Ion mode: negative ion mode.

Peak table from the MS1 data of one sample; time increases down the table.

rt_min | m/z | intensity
10.76 | 198.874 | 6.1e0
10.77 | 145.934 | 2.5e1
10.77 | 114.937 | 1.9e1
10.77 | 741.476 | 1.1e1
10.79 | 172.871 | 1.8e1
10.80 | 137.014 | 3.4e1
10.80 | 127.879 | 5.1e0
10.81 | 187.855 | 1.5e1
10.81 | 114.935 | 1.5e1
10.83 | 183.020 | 1.5e1
10.84 | 199.859 | 1.9e1
10.85 | 162.987 | 1.8e1
10.86 | 173.875 | 1.9e1
10.86 | 188.858 | 6.1e0
10.87 | 206.977 | 3.2e1
10.88 | 200.866 | 1.6e1
10.88 | 146.943 | 1.3e1
10.88 | 183.016 | 1.1e1
10.88 | 118.997 | 1.0e1
10.88 | 112.991 | 9.4e0
10.88 | 127.939 | 9.4e0
10.89 | 741.495 | 1.0e1
10.91 | 103.922 | 1.6e1
10.92 | 146.965 | 6.1e0
10.93 | 146.938 | 1.9e1
10.93 | 134.900 | 1.7e1
10.96 | 173.940 | 6.1e0
10.97 | 178.982 | 1.1e1
10.97 | 125.878 | 8.3e0
10.98 | 379.221 | 9.1e0
10.99 | 144.925 | 3.6e1
10.99 | 206.981 | 2.3e1
10.99 | 173.879 | 2.3e1
10.99 | 217.863 | 1.4e1
10.99 | 485.284 | 6.1e0
11.00 | 172.868 | 1.6e1
11.00 | 118.015 | 5.1e0
11.03 | 114.938 | 2.2e1
11.03 | 113.930 | 7.1e0
11.03 | 188.864 | 6.1e0
